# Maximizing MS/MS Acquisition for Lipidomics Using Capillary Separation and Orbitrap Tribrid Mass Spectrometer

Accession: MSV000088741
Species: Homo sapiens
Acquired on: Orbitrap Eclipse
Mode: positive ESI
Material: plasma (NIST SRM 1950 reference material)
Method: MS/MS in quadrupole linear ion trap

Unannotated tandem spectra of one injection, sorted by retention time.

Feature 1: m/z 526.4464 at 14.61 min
526.4501	100
473.3580	4
426.3330	41
386.4211	4
375.8530	5
366.3590	6
326.2620	12
309.2130	4
227.2440	4
183.9880	6
133.1581	5
102.0110	4
89.0530	5
87.0320	4

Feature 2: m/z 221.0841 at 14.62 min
208.9910	15
205.2310	7
177.1070	8
148.9530	100
121.0900	8
107.0880	6
97.0980	5
95.0940	7
93.1171	13
91.9901	5
74.9400	10
73.0230	25
69.0850	8
57.0150	10

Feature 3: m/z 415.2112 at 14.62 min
399.3291	7
381.1841	4
360.9780	3
357.1761	3
347.1100	3
329.1880	3
165.0230	3
135.1230	5
123.0400	5
121.0650	22
120.0790	69
119.1261	100
91.0260	5
81.0141	5

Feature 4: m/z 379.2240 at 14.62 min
361.2430	43
323.2180	100
319.1820	67
267.3330	32
266.9710	37
232.1410	25
209.1170	40
149.0610	34
133.0710	42
123.0340	26
89.0320	65
81.0761	25
71.0801	46
56.9630	47

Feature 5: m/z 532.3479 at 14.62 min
515.4100	40
403.2610	44
395.3850	19
321.1830	15
277.3141	66
233.1400	32
209.1270	26
177.0271	34
164.9890	38
159.0370	23
133.1001	100
121.0730	21
89.0321	80
71.0301	29

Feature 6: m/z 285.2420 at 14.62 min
285.2440	100
268.9481	21
267.2271	10
215.9310	9
159.9310	9
109.0750	11
98.9860	20
95.1220	18
88.1141	9
85.0801	11
84.0831	14
80.9640	12
69.0730	12
56.9230	18

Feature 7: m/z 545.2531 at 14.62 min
527.2510	3
485.1610	2
404.2280	1
185.0571	4
184.1130	16
147.0960	1
135.0260	2
133.0671	11
121.0461	1
119.1200	100
111.0980	2
104.0240	5
88.9630	1
81.0540	1

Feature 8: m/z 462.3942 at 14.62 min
444.9640	2
429.1851	32
362.2640	17
358.9471	100
342.9980	4
341.0360	18
322.2361	3
305.2001	3
224.9861	4
223.0271	4
166.9860	10
149.0320	10
91.1140	13
72.9910	12

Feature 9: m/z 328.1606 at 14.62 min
310.2111	15
272.2110	8
269.2430	22
238.9940	100
225.0650	37
221.0410	78
215.9511	12
202.1061	8
111.0760	10
98.9871	18
90.9970	10
81.0340	9
70.9360	8
56.9170	11

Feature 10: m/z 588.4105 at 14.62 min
571.5651	36
341.0180	15
289.1411	28
245.1470	22
177.1871	30
164.9980	23
134.1000	19
133.0580	100
89.9900	16
89.0800	67
87.0650	13
85.0460	18
83.0560	13
71.0440	19

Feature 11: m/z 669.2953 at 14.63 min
621.1730	14
613.2850	66
566.1791	18
565.2820	100
557.2170	22
538.9771	7
509.1740	51
407.0500	7
393.1251	12
383.2170	10
327.0980	15
283.0850	7
159.0921	8
119.0510	9

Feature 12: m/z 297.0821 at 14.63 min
284.0451	71
282.2210	48
280.2961	31
228.0370	100
227.0350	59
226.2030	45
133.0930	35
99.0520	38
92.9370	28
91.0600	48
80.9510	41
73.0270	39
71.0830	31
57.0711	61

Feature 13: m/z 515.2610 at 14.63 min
515.2620	100
497.2370	9
345.1620	7
277.2900	17
210.1160	18
169.9761	24
164.9971	14
133.0770	25
121.0141	11
119.0700	9
100.0970	10
89.0051	20
81.0420	15
71.0160	12

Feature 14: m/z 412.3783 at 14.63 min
312.3530	100
272.2300	16
255.1541	17
201.9540	3
184.1190	6
132.9801	4
123.1100	7
102.0861	5
100.0961	2
89.0271	3
88.0491	2
85.0980	5
62.0490	4
56.9650	2

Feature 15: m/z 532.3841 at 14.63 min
516.3650	60
404.1960	39
299.0040	31
278.1650	48
277.1250	25
239.0480	59
225.1091	46
221.0441	49
149.0051	29
134.0630	28
133.0291	100
119.1210	24
89.0100	72
71.0431	24

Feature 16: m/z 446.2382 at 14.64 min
360.0140	95
358.9490	29
205.1520	14
204.0930	21
203.1540	26
202.0930	15
166.9390	15
149.0520	22
123.0180	14
119.1350	31
102.0741	14
98.9781	100
91.0410	34
72.9970	30

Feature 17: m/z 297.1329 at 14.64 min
282.9750	48
281.0570	36
279.2491	18
226.9841	100
225.9920	23
225.0850	51
133.0300	40
95.0530	22
91.0061	35
81.0741	26
73.0810	31
69.0181	18
56.9460	29
54.9141	21

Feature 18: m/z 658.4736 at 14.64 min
641.2551	3
640.5590	2
385.1400	3
227.0970	100
183.9870	2
177.1051	10
133.1070	19
115.0500	3
109.1490	2
101.1020	3
89.0210	14
87.0921	3
85.0620	2
71.0840	4

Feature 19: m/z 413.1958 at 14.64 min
395.2500	9
377.3170	9
327.2930	12
301.2720	9
273.2430	7
255.0620	10
135.0850	8
133.0730	100
129.0440	6
119.1030	15
111.0280	10
109.0370	5
83.0271	6
57.0420	5

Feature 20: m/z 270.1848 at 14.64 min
253.0940	23
214.1150	46
158.1570	36
109.0420	25
100.0790	46
99.0080	100
90.9861	27
88.0610	33
85.0580	24
83.0310	25
81.0880	36
70.9341	38
68.9570	45
56.9680	74

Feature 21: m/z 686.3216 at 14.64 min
671.3550	21
623.6371	8
623.2250	21
615.3420	17
567.2391	37
566.2661	11
511.1830	9
503.3260	29
177.0741	41
175.1101	5
133.1340	100
89.0250	89
86.9640	6
71.0290	6

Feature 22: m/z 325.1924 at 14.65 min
308.2991	10
284.2520	29
270.1060	100
269.0410	26
214.1060	12
213.1930	9
121.0080	18
117.1340	10
94.9770	10
88.0350	9
85.0410	10
71.0340	16
58.9070	37
56.9250	31

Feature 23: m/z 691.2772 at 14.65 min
661.1771	3
660.4951	2
644.7800	4
644.2640	100
643.4490	14
643.1321	14
631.6500	2
618.3041	2
577.2600	2
471.0930	7
328.9150	2
328.1130	2
184.0440	4
169.0570	2

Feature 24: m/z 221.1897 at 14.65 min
193.1711	4
179.1250	14
175.0350	4
165.0300	12
161.0620	10
143.0011	7
137.0670	9
109.0971	4
105.0540	5
95.0510	16
91.0380	100
75.0331	4
73.0380	97
57.0031	11

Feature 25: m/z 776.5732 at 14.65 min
565.9401	16
528.8420	13
298.9900	16
264.9590	17
202.0850	30
201.1551	18
177.0621	21
133.0860	82
123.1310	17
90.8721	19
89.0460	100
86.8831	23
85.1150	33
83.0970	20

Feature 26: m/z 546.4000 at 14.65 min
529.3640	13
528.2510	9
403.2310	9
291.2160	16
247.0910	11
184.0201	32
177.1260	14
165.0211	14
133.0311	33
120.0831	33
119.0580	100
104.1100	9
88.9650	16
71.0170	10

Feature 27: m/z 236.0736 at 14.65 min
221.0480	8
219.0141	100
180.0620	32
178.9761	6
140.9731	59
110.1381	5
105.1060	11
103.9341	6
95.0831	46
91.0960	6
76.9510	7
57.9930	10
57.0221	32
55.9321	5

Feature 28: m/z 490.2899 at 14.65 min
490.2971	55
431.2510	100
395.3051	6
285.1260	8
246.0640	3
184.0080	4
165.0820	3
146.9461	7
136.0681	5
135.1211	3
118.9980	3
104.0810	52
99.0740	7
86.0890	10

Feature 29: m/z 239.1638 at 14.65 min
221.0591	51
193.1371	14
179.1830	100
133.0381	36
123.1081	19
119.0841	20
109.0650	12
105.0400	17
95.0570	11
91.0270	27
89.0441	11
73.0441	15
56.9740	16
44.9071	15

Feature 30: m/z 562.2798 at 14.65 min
545.2200	7
544.2350	2
527.5220	3
526.3590	3
411.1251	2
319.8300	2
277.0121	2
263.0880	6
201.1670	3
146.9800	3
133.0121	10
119.0480	100
110.9830	3
101.0710	2

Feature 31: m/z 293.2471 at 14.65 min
275.1570	5
257.1820	8
237.0520	3
197.0290	15
163.0780	3
149.0410	19
135.0531	3
123.0321	100
121.0770	3
109.0530	4
101.1251	16
95.0800	4
81.0410	4
57.0310	5

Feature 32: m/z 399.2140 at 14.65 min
315.1470	68
299.0700	33
212.9500	33
199.0891	100
142.9930	28
129.1080	29
119.1240	33
111.0431	38
101.0400	52
85.0190	36
83.0751	51
71.0260	37
57.0061	64
54.9870	27

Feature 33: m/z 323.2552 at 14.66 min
305.2731	11
304.9210	10
287.3451	5
267.1860	100
263.2010	9
211.0831	10
123.0280	16
119.0770	13
109.0320	9
99.0180	9
95.1040	9
82.9970	6
80.9750	8
57.0500	20

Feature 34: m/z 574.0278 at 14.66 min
556.0860	87
512.9980	87
451.2300	66
432.0150	69
377.2111	70
372.4550	75
360.1860	81
216.1530	98
202.0641	93
161.1401	65
142.1730	64
133.1650	93
123.0150	100
119.1400	84

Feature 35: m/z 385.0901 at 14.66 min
312.9990	4
299.0351	22
295.1000	16
281.0600	4
239.0511	45
227.0170	17
225.0190	100
221.1340	41
167.0650	17
149.0140	19
102.0661	5
99.1160	5
91.0780	18
72.9781	14

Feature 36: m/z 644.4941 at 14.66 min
627.1661	5
460.2210	32
459.1770	4
221.0850	5
201.9560	4
178.0770	12
177.1781	25
134.0320	20
132.9860	99
131.0401	4
90.0161	13
89.0961	100
87.1090	4
85.0910	4

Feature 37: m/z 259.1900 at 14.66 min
241.1530	72
217.0491	78
213.1440	56
203.0410	65
174.9080	55
173.2000	93
146.9120	44
135.1201	43
129.0410	100
123.0900	76
109.0501	43
95.0301	43
81.0691	47
56.9530	60

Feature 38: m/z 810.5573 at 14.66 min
658.1971	14
291.1390	40
289.2671	10
247.1841	22
184.1190	74
177.0461	25
133.0791	100
131.0260	10
120.9451	18
88.9901	72
86.9621	27
86.0471	9
85.0740	19
70.9390	15

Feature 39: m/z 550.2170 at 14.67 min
451.1790	36
371.0251	38
298.1570	46
296.0310	51
241.0551	92
240.1070	100
239.1230	64
226.9601	42
226.0500	38
224.9190	69
224.0620	32
223.1040	60
222.0611	52
148.9910	34

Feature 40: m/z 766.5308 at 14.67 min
750.7410	14
749.3860	14
329.3880	14
309.0310	16
292.1111	21
291.3071	63
248.1120	26
177.1610	22
133.0961	100
121.0161	23
90.0010	14
89.0721	84
87.0650	34
71.0290	19

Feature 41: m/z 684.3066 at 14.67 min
621.8130	8
621.2960	71
565.2790	100
509.1381	12
429.0421	23
359.0091	26
355.1151	14
299.1080	6
285.1731	4
239.0350	7
225.0530	11
133.1600	4
119.0281	39
73.0300	4

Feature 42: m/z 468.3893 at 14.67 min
450.3290	13
391.1541	1
285.2780	4
258.1380	2
257.2210	1
184.0090	100
133.0640	3
124.9940	1
104.0061	72
89.0900	3
86.0321	6
70.9970	1
59.9831	1
57.0120	1

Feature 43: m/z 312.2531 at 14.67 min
255.2350	49
239.9921	81
238.9640	31
226.0390	42
225.0130	20
222.0680	72
221.1060	30
182.9820	88
165.0031	32
121.1190	73
95.0350	19
91.0610	18
89.0000	28
57.0020	100

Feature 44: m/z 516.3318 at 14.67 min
516.3311	36
457.2060	100
456.8311	5
311.2260	12
170.2100	3
146.8970	14
133.0840	5
119.0900	8
104.1100	47
102.1121	29
89.0660	3
86.1080	9
85.0451	3
71.0730	2

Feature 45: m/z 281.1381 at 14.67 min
267.0580	79
265.0570	44
135.0291	49
109.0740	64
97.0670	55
95.0800	100
90.9841	42
85.0260	36
83.0700	72
81.0630	80
73.0151	37
69.0361	87
57.0031	71
54.9221	38

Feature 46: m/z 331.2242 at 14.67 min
331.2240	100
313.2490	12
271.0130	14
201.0571	6
176.9971	6
149.0201	7
121.0720	6
117.0551	8
109.0520	6
107.9911	17
99.0100	63
91.0031	8
72.9941	7
56.9740	9

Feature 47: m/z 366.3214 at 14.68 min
349.2501	25
348.1261	23
307.0940	38
205.0570	19
148.9601	25
133.0020	25
101.0070	22
95.0100	19
89.0441	34
87.9770	19
85.0680	100
83.0780	45
71.0310	77
56.9561	72

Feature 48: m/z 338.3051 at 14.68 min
338.3091	100
320.3360	5
198.2050	21
181.1460	4
141.1660	20
135.1470	3
123.1070	6
101.1101	7
85.0140	4
84.0500	3
83.0630	7
81.0571	5
69.0350	5
56.9020	5

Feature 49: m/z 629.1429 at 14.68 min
612.1031	7
551.1011	40
527.2040	6
453.0381	7
411.1600	14
371.0910	6
313.3090	8
244.9750	32
241.0181	7
227.1161	10
215.2021	7
125.0940	9
123.0031	100
121.0740	7

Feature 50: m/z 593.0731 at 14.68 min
576.0810	70
575.2420	14
547.0560	6
533.6430	7
491.1900	6
477.1510	8
336.9341	8
225.0501	5
201.9431	6
133.0311	6
130.0320	100
85.9010	5
84.0660	15
68.9400	11

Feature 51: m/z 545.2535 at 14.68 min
529.5030	5
528.3650	5
403.1041	4
291.1390	7
186.0540	5
184.9980	7
184.0530	41
177.1580	5
147.0840	5
133.1230	22
120.1010	35
119.0820	100
104.1330	12
89.0970	8

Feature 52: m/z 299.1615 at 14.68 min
282.9370	46
281.2581	56
280.9160	68
253.1680	100
123.1031	47
111.0500	30
109.1021	90
97.0580	68
95.1340	96
83.0950	84
81.0411	58
69.0110	60
57.0041	53
54.9630	43

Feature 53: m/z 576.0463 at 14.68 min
559.3840	12
277.2550	20
233.0821	8
177.0071	8
165.0390	8
142.0370	7
133.0981	25
130.0110	100
121.0920	7
112.0061	34
89.0560	21
84.0530	7
71.0570	10
68.9400	22

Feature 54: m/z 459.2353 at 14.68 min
372.1211	100
300.2190	35
298.9840	47
246.0890	37
240.0330	43
239.1000	39
226.0200	65
225.0141	47
222.1110	42
221.1410	36
216.0930	45
166.9500	39
149.0341	58
119.0370	81

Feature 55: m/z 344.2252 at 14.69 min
327.0550	100
299.1750	54
285.0860	33
271.1141	31
202.1410	32
189.0851	48
149.0920	36
123.0880	56
121.0530	36
105.0190	28
102.1191	68
84.0040	30
81.0540	35
56.8940	29

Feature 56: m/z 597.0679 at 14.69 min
579.2311	43
541.1050	13
534.0170	39
490.1170	29
489.6860	13
485.4011	15
455.2231	13
410.9380	16
337.3411	100
282.7841	13
227.1791	43
213.0760	32
166.9760	14
154.9661	15

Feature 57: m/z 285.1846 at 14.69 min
268.9970	100
267.2210	75
159.9541	38
143.0790	49
142.0420	50
123.1650	50
109.1141	61
98.9670	70
88.0900	36
85.0910	35
84.0260	39
81.0360	52
56.9940	66
54.9500	43

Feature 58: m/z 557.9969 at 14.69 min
543.6110	46
540.0161	96
528.2930	59
497.5360	60
484.0600	53
459.4460	51
456.1490	47
317.2690	49
270.1611	48
228.1191	85
197.0760	62
184.0531	100
175.0141	51
132.9291	72

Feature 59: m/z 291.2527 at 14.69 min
273.2300	73
255.0011	67
245.1640	44
151.0370	36
135.0640	49
123.0620	79
121.0410	100
109.1340	61
95.0421	57
89.0420	89
80.9351	35
71.0020	35
56.9421	62
44.9191	46

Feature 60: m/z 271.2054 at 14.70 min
253.1510	47
229.0280	68
215.0390	50
147.1211	39
142.1111	41
135.0931	35
123.1080	61
121.0540	53
109.1290	100
95.0501	68
87.9970	34
70.9871	34
69.0710	58
56.9230	58

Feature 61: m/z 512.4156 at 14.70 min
495.4670	3
494.3140	5
459.3950	4
327.1081	3
258.0440	3
195.1360	3
184.0311	100
177.1041	4
133.0360	10
104.1110	11
89.0391	13
85.9860	4
85.0671	3
57.0390	3

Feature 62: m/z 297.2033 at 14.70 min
282.9380	42
281.0740	46
279.1800	15
228.9710	23
226.9720	100
225.9600	21
224.9970	30
133.0140	38
91.0660	29
83.0561	15
81.0800	19
73.0321	27
68.9600	17
56.9590	24

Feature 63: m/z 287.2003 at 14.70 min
269.1471	100
201.0620	29
199.0070	26
181.1010	46
180.1260	45
175.0320	38
135.1030	29
121.1240	36
111.1110	78
109.1150	34
107.0180	39
98.9951	46
69.0161	60
56.9901	32

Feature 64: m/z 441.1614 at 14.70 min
423.3170	14
405.3340	6
381.1180	7
352.1480	28
315.1870	9
255.0801	6
181.1180	7
133.1540	15
123.1011	12
119.0151	14
98.9881	100
89.0640	20
71.0250	8
57.0080	11

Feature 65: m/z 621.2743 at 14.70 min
603.2811	2
565.6771	4
565.1570	100
509.1811	35
453.0370	5
393.1721	7
377.1920	3
361.2280	2
337.0591	5
177.0341	1
173.1040	3
133.0871	3
131.1051	2
89.0660	3

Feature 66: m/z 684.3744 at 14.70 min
621.3051	95
565.2520	100
509.1040	11
429.1021	44
359.0230	67
355.0861	45
340.9580	13
299.0210	13
239.0740	14
225.0640	11
149.0750	9
133.0310	8
119.1060	90
73.0580	12

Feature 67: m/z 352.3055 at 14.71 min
335.3030	8
317.1630	5
296.2210	7
282.1601	9
195.0540	14
133.1200	12
99.0110	100
95.0770	7
89.0481	22
81.0590	11
71.1011	7
66.9461	5
57.0140	10
54.9611	5

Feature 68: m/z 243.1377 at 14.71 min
225.0671	33
201.1221	49
187.0871	35
173.1241	33
158.9971	39
145.0040	41
135.0530	100
123.0850	39
109.1230	46
107.1100	49
101.9850	81
91.0880	34
56.9380	65
54.9460	42

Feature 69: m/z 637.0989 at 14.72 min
620.4910	13
620.0250	100
619.1430	26
581.4010	48
581.0660	34
577.2430	15
560.1021	37
469.2790	13
457.2280	13
160.0470	38
142.0341	52
116.1150	29
99.1001	34
98.1230	98

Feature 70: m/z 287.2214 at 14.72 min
269.1180	100
213.0940	29
181.2160	33
180.1190	50
175.0091	37
161.0000	30
111.0960	61
109.0370	26
105.0820	27
99.0270	31
83.0060	21
81.0030	22
69.0151	69
57.0071	32

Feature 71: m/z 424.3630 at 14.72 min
424.3651	100
364.2900	3
263.2400	3
245.2621	3
144.0670	3
133.1370	3
99.0650	4
97.0751	5
89.0530	3
85.0051	71
83.1040	5
69.0201	7
59.9930	12
55.0350	2

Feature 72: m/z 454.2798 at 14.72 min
437.3120	16
283.1750	7
239.1140	53
221.0571	10
177.1560	23
148.9890	45
141.0560	14
133.0320	100
97.0641	9
89.0100	65
85.1090	81
83.0141	37
71.0971	85
56.9671	59

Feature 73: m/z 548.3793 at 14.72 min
530.2820	10
505.2820	26
407.4271	10
401.2770	53
385.1151	14
313.2860	100
273.1381	58
201.1281	47
184.0590	17
133.1090	15
121.0130	9
120.0590	16
119.0820	48
101.0741	11

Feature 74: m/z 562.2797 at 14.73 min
546.2311	5
545.0251	2
525.1100	2
279.0820	15
263.0400	2
243.0170	2
134.1290	3
133.0480	100
129.0620	6
123.0260	2
119.9840	11
119.1311	35
111.0010	3
104.9951	2

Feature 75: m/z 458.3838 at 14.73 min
315.1530	25
312.1790	45
203.0390	53
199.1700	19
181.0791	55
165.0671	25
153.1350	19
132.9971	28
127.1261	100
121.1080	23
119.0680	24
109.1340	30
89.0450	36
71.0260	29

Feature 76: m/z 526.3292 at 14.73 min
453.3020	6
426.4240	13
385.2500	100
354.2170	3
326.2420	3
145.0800	3
133.1310	4
131.0670	3
119.1331	4
93.0740	4
91.0491	3
81.0640	4
79.0110	3
67.0360	4

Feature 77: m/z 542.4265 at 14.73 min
525.3920	9
371.1550	12
327.2670	31
221.1140	8
184.0770	33
177.0901	30
133.0921	100
104.0861	30
89.0250	83
87.0260	8
85.0910	52
83.0490	17
71.0731	39
57.0031	14

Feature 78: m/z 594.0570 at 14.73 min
577.1100	8
576.0950	29
533.9841	77
533.2570	7
532.8410	3
490.0320	51
132.9980	3
129.9740	4
116.0250	97
98.0591	100
86.9460	5
73.9741	3
72.9380	6
69.9570	34

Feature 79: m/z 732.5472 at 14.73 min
696.3390	5
547.4570	15
459.3330	8
221.0121	7
184.0840	12
177.0051	22
175.1260	7
133.0811	97
96.9470	8
89.0201	100
87.1041	15
85.0210	23
83.0130	9
71.0800	15

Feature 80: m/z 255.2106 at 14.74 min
237.0641	20
199.1390	100
195.0290	30
171.1351	24
157.0720	31
109.1120	25
97.1190	21
95.0680	31
83.0680	23
81.0420	24
71.0491	22
68.9990	45
56.9720	41
54.9561	23

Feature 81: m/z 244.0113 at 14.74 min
228.9970	5
227.1940	5
226.1320	13
215.9780	12
188.0980	14
159.9740	29
157.9380	6
131.9350	6
111.9381	8
84.9480	10
83.0701	100
73.0120	21
56.9291	9
54.9650	72

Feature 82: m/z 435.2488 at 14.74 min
417.1490	16
399.2321	12
375.3890	19
372.3270	16
361.0110	14
343.2710	68
335.4170	12
325.2610	100
323.0870	15
315.1470	14
287.1581	59
119.0820	61
99.0131	12
56.9540	15

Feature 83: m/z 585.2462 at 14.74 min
569.3580	7
490.9690	10
436.1340	19
415.1400	21
371.1040	12
221.1090	8
177.0990	42
133.0201	97
131.0791	8
89.0411	100
87.0611	11
85.1080	33
71.0510	24
68.9760	8

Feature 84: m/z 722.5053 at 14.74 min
292.3010	49
291.2251	40
247.2410	17
184.0580	29
177.1420	25
175.0240	17
164.9901	20
149.0060	18
133.9771	29
133.0201	79
121.0790	20
89.0411	100
86.9980	28
71.0500	19

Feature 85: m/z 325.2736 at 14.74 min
307.2030	9
297.2500	17
279.1270	4
269.0691	100
265.1280	3
213.0661	20
133.0610	4
125.0280	3
123.1580	3
109.1421	4
95.0110	5
83.0590	5
69.0620	4
56.9391	15

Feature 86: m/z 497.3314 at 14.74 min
479.6830	5
479.2570	23
437.2681	20
186.9890	10
186.0970	30
185.0641	41
183.9910	100
133.0031	5
123.1110	4
119.0811	5
106.0471	8
105.1420	23
104.1041	52
87.0820	4

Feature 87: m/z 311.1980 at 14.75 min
293.2150	8
239.0181	100
227.0430	9
224.9771	42
221.0450	81
182.0361	19
181.1331	21
150.0060	11
148.9841	12
108.0890	14
107.0880	26
91.0451	16
73.0460	23
56.9981	15

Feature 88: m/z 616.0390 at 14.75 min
616.0450	100
598.3260	21
597.9330	13
588.2460	13
549.6020	19
501.5060	16
476.3421	33
474.9290	12
439.3860	18
425.7940	25
227.1651	11
225.9151	18
104.0510	37
85.0141	12

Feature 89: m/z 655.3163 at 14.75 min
599.3201	100
598.8271	2
543.2161	76
542.7670	2
487.1960	10
369.2321	28
313.1420	18
283.1551	6
257.0140	1
231.1360	1
227.1380	2
180.9740	5
174.9420	1
83.0431	6

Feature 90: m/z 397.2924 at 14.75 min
379.3200	24
227.1030	12
197.0220	12
135.0390	13
133.0961	53
121.0601	17
119.1040	100
109.0890	14
97.0290	13
95.1180	24
89.0550	24
70.9970	19
68.9800	11
56.9911	20

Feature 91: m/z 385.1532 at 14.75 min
299.0850	22
297.0811	18
241.1570	35
240.0990	19
239.0690	38
228.9741	18
227.1430	100
226.0850	35
225.0341	58
223.0771	38
221.0630	19
148.9801	26
91.0170	24
72.9321	21
